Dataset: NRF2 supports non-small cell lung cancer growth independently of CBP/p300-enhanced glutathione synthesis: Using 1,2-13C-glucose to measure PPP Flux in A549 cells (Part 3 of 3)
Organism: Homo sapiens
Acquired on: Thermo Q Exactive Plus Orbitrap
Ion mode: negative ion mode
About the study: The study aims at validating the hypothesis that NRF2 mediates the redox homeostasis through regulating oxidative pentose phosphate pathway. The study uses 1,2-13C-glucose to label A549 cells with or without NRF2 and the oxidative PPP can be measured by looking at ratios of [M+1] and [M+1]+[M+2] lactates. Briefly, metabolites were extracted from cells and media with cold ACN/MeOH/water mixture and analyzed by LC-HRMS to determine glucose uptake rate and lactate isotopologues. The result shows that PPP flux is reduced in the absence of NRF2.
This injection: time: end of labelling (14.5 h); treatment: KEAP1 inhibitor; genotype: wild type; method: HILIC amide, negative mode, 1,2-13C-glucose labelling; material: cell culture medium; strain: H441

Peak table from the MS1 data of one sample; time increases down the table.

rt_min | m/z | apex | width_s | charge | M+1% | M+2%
6.79 | 116.923 | 1.2e5 | 6 | - | - | -
6.80 | 125.899 | 1.5e5 | 4 | - | - | -
6.80 | 154.994 | 1.4e5 | 6 | - | - | -
6.81 | 116.933 | 3.8e5 | 4 | - | - | -
6.81 | 116.968 | 1.4e5 | 4 | - | - | -
6.81 | 155.062 | 1.2e5 | 3 | - | - | -
6.81 | 155.007 | 1.1e5 | 3 | - | - | -
6.82 | 155.007 | 1.1e5 | 3 | - | - | -
6.83 | 142.016 | 1.5e5 | 11 | - | - | -
6.83 | 243.368 | 1.1e5 | 7 | - | - | -
6.83 | 364.562 | 1.0e5 | 5 | - | - | -
6.84 | 116.886 | 1.5e5 | 3 | - | - | -
6.84 | 76.969 | 1.4e5 | 2 | - | - | -
6.84 | 116.923 | 1.3e5 | 6 | - | - | -
6.84 | 137.026 | 1.1e5 | 3 | - | - | -
6.86 | 137.026 | 9.6e4 | 3 | - | - | -
6.87 | 125.899 | 1.8e5 | 4 | - | - | -
6.87 | 76.969 | 1.5e5 | 3 | - | - | -
6.87 | 137.939 | 9.1e5 | 7 | - | - | -
6.87 | 60.031 | 1.5e5 | 4 | - | - | -
6.87 | 116.968 | 1.4e5 | 4 | - | - | -
6.87 | 155.063 | 1.1e5 | 4 | - | - | -
6.87 | 172.965 | 1.0e5 | 2 | - | - | -
6.88 | 116.933 | 3.4e5 | 4 | - | - | -
6.88 | 155.008 | 1.3e5 | 3 | - | - | -
6.89 | 154.992 | 1.4e5 | 19 | - | - | -
6.90 | 60.001 | 1.5e5 | 4 | - | - | -
6.90 | 116.886 | 1.4e5 | 5 | - | - | -
6.90 | 172.884 | 9.5e4 | 5 | - | - | -
6.91 | 60.019 | 2.1e5 | 3 | - | - | -
6.91 | 99.924 | 1.7e5 | 4 | - | - | -
6.92 | 125.899 | 2.0e5 | 3 | - | - | -
6.94 | 94.979 | 1.4e6 | 3 | - | - | -
6.94 | 61.019 | 1.6e5 | 2 | - | - | -
6.95 | 76.969 | 1.5e5 | 7 | - | - | -
6.95 | 142.019 | 2.9e5 | 53 | - | - | -
6.96 | 116.933 | 3.5e5 | 3 | - | - | -
6.96 | 62.003 | 2.0e5 | 4 | - | - | -
6.96 | 155.063 | 1.1e5 | 4 | - | - | -
6.96 | 173.031 | 9.9e4 | 4 | - | - | -
6.97 | 125.899 | 1.7e5 | 4 | - | - | -
6.97 | 116.968 | 1.4e5 | 4 | - | - | -
6.97 | 137.026 | 1.0e5 | 10 | - | - | -
6.98 | 61.989 | 1.6e5 | 1 | - | - | -
6.98 | 155.007 | 1.4e5 | 2 | - | - | -
6.98 | 172.964 | 1.0e5 | 2 | - | - | -
6.99 | 61.971 | 2.2e5 | 4 | - | - | -
6.99 | 169.876 | 1.1e5 | 11 | - | - | -
7.01 | 94.979 | 1.5e6 | 7 | - | - | -
7.01 | 137.939 | 9.4e5 | 28 | - | - | -
7.01 | 155.007 | 1.2e5 | 3 | - | - | -
7.02 | 116.886 | 1.4e5 | 4 | - | - | -
7.02 | 172.883 | 1.0e5 | 5 | - | - | -
7.02 | 172.965 | 9.7e4 | 2 | - | - | -
7.02 | 154.938 | 1.2e5 | 4 | - | - | -
7.03 | 60.019 | 2.4e5 | 4 | - | - | -
7.03 | 125.899 | 1.9e5 | 6 | - | - | -
7.03 | 154.994 | 1.7e5 | 21 | - | - | -
7.03 | 116.923 | 1.3e5 | 10 | - | - | -
7.04 | 116.933 | 3.3e5 | 2 | - | - | -
7.04 | 76.969 | 1.6e5 | 3 | - | - | -
7.04 | 282.544 | 1.2e5 | 2 | - | - | -
7.04 | 116.968 | 1.5e5 | 3 | - | - | -
7.04 | 155.063 | 1.2e5 | 3 | - | - | -
7.04 | 173.031 | 1.0e5 | 3 | - | - | -
7.07 | 116.886 | 1.4e5 | 3 | - | - | -
7.07 | 94.979 | 1.4e6 | 2 | - | - | -
7.07 | 154.938 | 1.2e5 | 3 | - | - | -
7.08 | 116.933 | 3.3e5 | 3 | - | - | -
7.08 | 172.964 | 1.0e5 | 3 | - | - | -
7.09 | 223.019 | 2.7e5 | 1 | - | - | -
7.09 | 116.923 | 1.1e5 | 6 | - | - | -
7.09 | 125.899 | 1.7e5 | 5 | - | - | -
7.09 | 155.063 | 1.2e5 | 5 | - | - | -
7.10 | 147.011 | 4.5e5 | 152 | - | - | -
7.11 | 106.040 | 1.4e5 | 1 | - | - | -
7.12 | 116.933 | 3.7e5 | 1 | - | - | -
7.13 | 76.969 | 1.6e5 | 3 | - | - | -
7.13 | 116.968 | 1.4e5 | 5 | - | - | -
7.13 | 173.030 | 9.8e4 | 5 | - | - | -
7.14 | 125.899 | 1.8e5 | 5 | - | - | -
7.14 | 155.007 | 1.3e5 | 9 | - | - | -
7.15 | 94.979 | 1.4e6 | 4 | - | - | -
7.16 | 116.886 | 1.5e5 | 3 | - | - | -
7.17 | 116.923 | 1.4e5 | 7 | - | - | -
7.17 | 116.933 | 3.7e5 | 4 | - | - | -
7.18 | 60.019 | 2.0e5 | 3 | - | - | -
7.18 | 116.968 | 1.5e5 | 3 | - | - | -
7.18 | 60.031 | 1.4e5 | 3 | - | - | -
7.18 | 155.007 | 1.3e5 | 3 | - | - | -
7.18 | 155.063 | 1.1e5 | 3 | - | - | -
7.18 | 137.026 | 1.1e5 | 15 | - | - | -
7.19 | 125.899 | 1.5e5 | 1 | - | - | -
7.20 | 154.938 | 1.3e5 | 3 | - | - | -
7.20 | 116.933 | 3.8e5 | 7 | - | - | -
7.20 | 61.971 | 2.1e5 | 3 | - | - | -
7.20 | 61.985 | 1.5e5 | 1 | - | - | -
7.20 | 217.011 | 1.5e5 | 16 | - | - | -
7.21 | 172.965 | 9.6e4 | 4 | - | - | -
7.21 | 61.019 | 1.7e5 | 3 | - | - | -
